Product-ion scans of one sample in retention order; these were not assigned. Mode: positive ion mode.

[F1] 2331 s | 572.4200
>50%	100.1122
5-20%	473.3176	417.2551
<5%	361.1931

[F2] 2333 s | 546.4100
>50%	473.4282
20-50%	529.5591	474.4506
5-20%	528.6061	527.6760	511.5676	490.3600
<5%	489.4259

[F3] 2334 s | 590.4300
>50%	280.2769	573.6161	572.7172
5-20%	530.6552	574.5605	531.7090	545.6204	554.6109	505.2745	532.6100

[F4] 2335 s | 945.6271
>50%	473.4456
20-50%	417.3708	361.3289
5-20%	474.1371

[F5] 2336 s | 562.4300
>50%	467.2314	544.6706
20-50%	475.5063	543.6214	500.5023	474.5400	501.4788
5-20%	473.5544	518.5476	519.6546

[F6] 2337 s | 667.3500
>50%	195.0716
20-50%	195.7936
5-20%	582.6428	649.6860

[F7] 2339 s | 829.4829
>50%	283.0767	569.6476
20-50%	547.6464
5-20%	587.6268
<5%	644.7779

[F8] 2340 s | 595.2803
>50%	578.3221
20-50%	322.1393
5-20%	576.9708

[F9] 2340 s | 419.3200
>50%	363.1988
20-50%	362.1960	149.0228
5-20%	307.1347	306.1328

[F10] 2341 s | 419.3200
>50%	363.2893
20-50%	275.1453	293.2454	127.1209	362.3004	401.4189
5-20%	167.0326	149.0404	85.1002	361.4115

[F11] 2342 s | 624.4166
>50%	607.6282	606.6199
20-50%	568.4953	563.4002	313.3680
5-20%	295.0493	566.7729	561.4424	579.6934	564.5786

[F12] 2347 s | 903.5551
>50%	643.7363
5-20%	885.8380	818.7993

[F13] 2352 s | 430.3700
>50%	385.4733	320.9990
20-50%	319.1347	413.4673	342.1234
5-20%	341.2273	345.9814	395.3806	343.1688	394.3335

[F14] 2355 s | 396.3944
>50%	378.4328
20-50%	379.4185
5-20%	336.4174	267.3304	364.4272
<5%	340.4072

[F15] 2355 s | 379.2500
>50%	329.1960	379.2478	311.1852
20-50%	261.1334	259.1178
5-20%	277.1283	327.1800	243.1225	275.1128

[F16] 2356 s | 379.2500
>50%	311.3210
5-20%	312.0312
<5%	243.2577

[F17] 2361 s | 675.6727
>50%	184.0731
5-20%	185.0764	338.3423	281.8699	249.0838
<5%	113.9877	249.7685	354.8536	376.2964	136.8678

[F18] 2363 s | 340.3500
>50%	270.3352	256.3213	142.1002	198.2524	125.1355	128.1646	226.2620	149.1911	179.1912	178.2007

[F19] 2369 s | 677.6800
>50%	659.7495
20-50%	553.5280	619.7714	617.6248	554.6280	660.6814	666.2310
5-20%	618.7928	536.6025	603.4755

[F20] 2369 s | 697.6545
>50%	599.7242
20-50%	679.9515	638.6458	680.7697	600.6999
5-20%	639.8776	637.8109	577.6773	581.0406	654.8603

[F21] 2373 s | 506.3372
>50%	488.5809
5-20%	470.5071	487.6581	446.6779	421.5097	478.7171	419.4782
<5%	464.5065	459.9244	471.4392

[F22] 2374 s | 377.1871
>50%	321.2496
<5%	322.0822

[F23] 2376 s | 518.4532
>50%	473.4782
20-50%	501.5806
5-20%	291.2833	407.6514	483.4719
<5%	458.5497	460.6543	485.6855

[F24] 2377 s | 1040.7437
>50%	255.2903	227.2588
20-50%	1023.8624
5-20%	255.8976

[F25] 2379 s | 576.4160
>50%	558.6888	557.7198
20-50%	559.5594	517.5408	516.5289	518.6581	531.6424
5-20%	489.4271	515.7198	533.5349

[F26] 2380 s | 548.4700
>50%	531.5771	227.2420	199.2461	311.3276
20-50%	237.2632	530.6373	312.3318
5-20%	135.1060	474.7191	489.5109

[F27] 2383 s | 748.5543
>50%	227.2606	731.7020
5-20%	730.7616	184.0918

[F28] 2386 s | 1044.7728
>50%	255.3006	227.2565
5-20%	1028.0393	359.3260	387.4681	256.1424

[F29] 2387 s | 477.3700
>50%	459.5359
20-50%	460.5087	421.4935
5-20%	433.8461	417.4328
<5%	151.1952

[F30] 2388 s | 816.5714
>50%	798.8221
20-50%	782.8209	631.7872
5-20%	780.7823	662.6880	184.1463	702.6061
<5%	799.8597

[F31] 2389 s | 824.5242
>50%	184.0730
20-50%	641.5095
5-20%	639.4924	765.5027	683.5102
<5%	146.9807	436.8216

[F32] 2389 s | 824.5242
>50%	765.7634
20-50%	639.8471	806.9808	737.7892
5-20%	683.9235	739.5681	764.8280	641.8599	710.8322	794.6997

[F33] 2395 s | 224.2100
>50%	152.1725	124.1503
5-20%	153.1805	125.1120	207.1596	206.2540
<5%	139.1003

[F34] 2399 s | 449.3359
>50%	431.4820
5-20%	432.4349	393.4335	413.4586	389.4265
<5%	123.1003	390.4800	403.4881

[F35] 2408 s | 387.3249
>50%	201.2186
5-20%	370.4315	219.1979	173.1686	201.9908
<5%	331.3940

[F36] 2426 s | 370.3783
>50%	195.0356
5-20%	116.9679	310.9980	352.3880	268.9499
<5%	353.0403

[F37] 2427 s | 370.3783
>50%	353.3522	329.1603
20-50%	195.1544
5-20%	296.3014	180.1647	282.3250	341.6918	311.2361	295.1906	138.9219

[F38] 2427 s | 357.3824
>50%	313.2723	301.3753
5-20%	115.1126	269.2717	233.8686	327.2229	250.3116	189.1903	172.8640	206.1352

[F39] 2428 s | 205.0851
>50%	149.1187	135.1492
20-50%	177.2156	163.1787	159.1843
5-20%	104.0944	194.2490	121.1447

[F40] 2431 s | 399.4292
>50%	299.2751
20-50%	255.2446
5-20%	231.2572	199.1236	343.3436	300.0758	341.0922
<5%	129.1255	357.2707

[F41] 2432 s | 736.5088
>50%	718.7587
20-50%	184.1091	677.2893	595.7129	719.7606
5-20%	364.3845	185.0898	622.6127	701.6687	349.3976

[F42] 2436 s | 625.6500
>50%	607.6958	569.5230	567.7264
20-50%	565.5936	608.5546	570.5703	295.2592	533.6653	549.7612
5-20%	512.6551

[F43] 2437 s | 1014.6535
>50%	528.6926
20-50%	852.9504	690.6563	996.9655
5-20%	510.7486	852.3010	997.9359
<5%	691.4417

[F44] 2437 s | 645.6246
>50%	533.3852	598.5118
20-50%	491.3884	630.4871	542.4464	532.3865
5-20%	106.9102	486.3803	589.3509	207.0444

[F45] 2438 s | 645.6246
>50%	334.4092
5-20%	533.6433	627.7583
<5%	598.7349

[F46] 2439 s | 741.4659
>50%	569.6232	600.7073	195.0679	547.6281
20-50%	429.2686
5-20%	433.3933	599.7007	587.6351	723.5518
<5%	487.5033

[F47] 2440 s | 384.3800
>50%	367.4470	337.3227	103.1026
20-50%	175.2276
5-20%	342.1363	267.2937	368.0498	298.3504	313.3269	325.3788

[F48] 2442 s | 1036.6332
>50%	874.8751
20-50%	875.9174

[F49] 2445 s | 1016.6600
>50%	854.8871	530.7224	529.7333
20-50%	528.7711	853.9315	547.7466	692.0361	998.9767
5-20%	690.9468	512.7782

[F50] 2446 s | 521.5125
>50%	503.6159
5-20%	461.5221	485.7188	265.3154	475.7276	463.5600
<5%	462.7538	464.9474

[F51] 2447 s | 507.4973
>50%	499.0740	255.2810	227.2695
20-50%	471.6855
5-20%	460.6512	490.5025	151.1802	256.2987
<5%	461.6518	449.5219

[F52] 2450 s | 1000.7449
>50%	255.2315	227.2002

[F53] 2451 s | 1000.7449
>50%	255.2964	227.2447
5-20%	983.9941	359.3829
<5%	299.3593	256.1371

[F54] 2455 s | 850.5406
>50%	763.7325
20-50%	765.5415	665.7670	791.7262	832.8051
5-20%	807.7572	792.7692	666.8063	834.0890	566.3052

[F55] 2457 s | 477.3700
>50%	460.5650
20-50%	421.4767	441.6685	458.7140	431.6589
5-20%	351.2850	353.1068	389.3892	434.4709	165.1405

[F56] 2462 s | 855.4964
>50%	283.0815	595.6434
20-50%	573.6827
5-20%	613.7610

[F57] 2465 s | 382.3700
>50%	325.3374	123.1036	355.4387	327.3458
20-50%	112.1424	240.3003	328.1789

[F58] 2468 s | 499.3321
>50%	443.2708
5-20%	499.3334	387.2084

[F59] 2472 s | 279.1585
>50%	205.0959
5-20%	149.0852

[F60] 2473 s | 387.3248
>50%	201.1969
5-20%	201.8754	219.2126	173.1272	331.2882

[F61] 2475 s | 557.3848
>50%	539.7321	501.5425
20-50%	540.5712	538.7520
5-20%	494.5775	512.6984	499.6598	548.8936	371.4323	440.7890

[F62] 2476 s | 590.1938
>50%	590.1950
5-20%	133.0852	479.3611	327.8929	261.1823	245.0542	280.6914	151.8231	546.6461	376.7991

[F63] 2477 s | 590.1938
>50%	573.6130	572.8253
20-50%	571.8007
5-20%	529.6907	449.6519	531.8183	530.6198	532.6641	545.7585	509.3918

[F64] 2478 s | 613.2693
>50%	358.2596	357.2234	595.7000	488.7650	356.2524
20-50%	489.7379	355.2523	594.8367
5-20%	596.6771	557.4980

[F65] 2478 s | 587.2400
>50%	570.1619
5-20%	568.8964	342.1379	212.2359
<5%	529.4833	531.5316

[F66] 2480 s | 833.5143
>50%	815.8481	573.7369	671.8722	648.8220	355.2284	746.7524	356.3045
20-50%	816.8280	281.1705	477.4013

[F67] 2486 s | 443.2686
>50%	387.3301
5-20%	425.4966

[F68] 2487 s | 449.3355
>50%	393.4293	432.4141
20-50%	430.6657	349.3386	373.3813	197.1516	387.4226
5-20%	433.3408	404.4407	267.2875

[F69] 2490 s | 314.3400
>50%	297.1267
5-20%	195.0451	132.1728	298.8648
<5%	297.8004	273.3035

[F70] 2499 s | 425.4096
>50%	408.4872	369.4204
20-50%	406.8125	341.3177
5-20%	393.6751	285.3217	383.4331	303.2708	257.2679	416.9827

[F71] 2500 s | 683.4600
>50%	624.4364	500.4431
20-50%	370.4042	314.3418
5-20%	146.9811	552.6049	264.2655	106.9123	100.8648	346.3406

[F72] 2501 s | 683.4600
>50%	624.6129
20-50%	666.5479	665.6635
5-20%	625.5648	552.8359	623.7322	500.5662	664.6978	563.7310
<5%	647.7190

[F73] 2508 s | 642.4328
>50%	625.6865	519.5598
20-50%	501.5593
5-20%	624.9564

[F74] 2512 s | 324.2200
>50%	279.3475
5-20%	268.2906	305.2378	183.0984	125.1197	283.8636	127.0890	193.1017	278.3346	277.3474

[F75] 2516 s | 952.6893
>50%	255.3017
20-50%	935.8904
5-20%	255.9470

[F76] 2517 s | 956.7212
>50%	255.2831	227.2341
5-20%	939.9775
<5%	256.1764	387.3855

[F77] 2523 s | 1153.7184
>50%	1135.5375	1068.9806
20-50%	1110.9796	968.9688	618.6901	1007.9879	842.8527	819.7632	690.9408	620.7286

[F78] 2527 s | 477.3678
>50%	459.5445
20-50%	460.4336
5-20%	441.6694	421.5064	445.5403
<5%	393.4215	420.7554	391.3956	432.4933	461.4424

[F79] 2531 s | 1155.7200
>50%	1117.8917	952.0026	1137.9943	1113.8798	1095.6989	1111.7915	839.2355	885.8434	1035.8502
20-50%	954.7510

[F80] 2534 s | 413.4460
>50%	301.1403
20-50%	366.3711
5-20%	302.1462	310.3106	171.0056	189.0158	106.9513	245.1557	274.8856	409.8918

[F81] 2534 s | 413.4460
>50%	366.6846
20-50%	357.2287	301.3362	394.8880
5-20%	245.2938	355.6735	302.2755	255.2403	397.3689	370.7973

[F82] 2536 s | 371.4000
>50%	195.0357
5-20%	371.4037	116.9679	329.0070	355.0698	285.0086	310.9959	268.9491

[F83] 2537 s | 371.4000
>50%	355.1928
5-20%	329.1072	353.2536	355.8531
<5%	354.3756	259.3096	343.4153

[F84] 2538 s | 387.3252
>50%	201.1529
5-20%	219.1706	243.2231	173.1402	369.4220	201.8423	331.3382

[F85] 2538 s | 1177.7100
>50%	886.6124
20-50%	885.6099
5-20%	884.6070	1133.7180	1177.7056

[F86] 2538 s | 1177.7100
>50%	886.8666
20-50%	885.9520
5-20%	884.9116	1160.0254

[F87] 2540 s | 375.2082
>50%	375.2079	319.1456
5-20%	263.0830

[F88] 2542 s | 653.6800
>50%	255.2737	283.3337	227.2572	653.6719
20-50%	635.6149	636.6130	610.8470	284.3225
5-20%	595.6413	617.7311

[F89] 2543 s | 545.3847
>50%	529.5176	487.4766
20-50%	528.6008
5-20%	527.6501	488.5551	486.3628	221.1503	308.3494	511.6752	530.3027

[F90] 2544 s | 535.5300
>50%	519.1995
20-50%	479.5043	503.2672	517.6509	490.4932	281.1440
5-20%	299.3477	519.8485
<5%	475.3942	477.7593

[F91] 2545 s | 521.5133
>50%	491.7328	504.5956
20-50%	282.3507	485.7109	211.2651	237.2358
5-20%	461.5241	490.7933	195.1921	196.1257

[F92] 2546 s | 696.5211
>50%	210.2403
20-50%	678.7566
5-20%	333.3505	679.6484	637.7498	555.6809	659.8992	658.9124	211.0897	677.8271

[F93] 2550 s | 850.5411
>50%	832.8109	765.6376	763.7227	791.7524
20-50%	790.8914	566.4483	833.7802	665.6274	837.7413
5-20%	818.8710

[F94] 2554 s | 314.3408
>50%	297.0951
5-20%	279.2846	297.7228	253.2483	141.1362	283.3248

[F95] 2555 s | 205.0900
>50%	149.1488
20-50%	164.1570	147.1621	121.0786	155.8028
5-20%	150.0636	175.1934	189.0127	64.0194

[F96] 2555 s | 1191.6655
>50%	261.0280
20-50%	279.0388
5-20%	170.9964	380.2469	900.5815	542.2996	201.0069	158.9964	219.0172

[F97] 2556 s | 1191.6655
>50%	900.8737
20-50%	542.4969
5-20%	1174.0145	780.7667
<5%	882.7921

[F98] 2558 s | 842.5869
>50%	184.0732	369.1823
20-50%	786.3973	370.1858
5-20%	481.2310	730.3295	482.2344	362.2774	361.2734	384.2585

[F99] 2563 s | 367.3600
>50%	311.3498
20-50%	350.3641	199.1506	307.3831	310.3806
5-20%	312.3294	185.2219	135.1252	351.1737	143.1499

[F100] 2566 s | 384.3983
>50%	366.3719	310.3102	323.3303
20-50%	103.0752
5-20%	272.2937	356.3546
<5%	354.3721	338.3430

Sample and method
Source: Homo sapiens
Mass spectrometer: LTQ Orbitrap Velos
Material: primary human airway epithelial cells
Time: 48 h
Treatment: mock infection
Method: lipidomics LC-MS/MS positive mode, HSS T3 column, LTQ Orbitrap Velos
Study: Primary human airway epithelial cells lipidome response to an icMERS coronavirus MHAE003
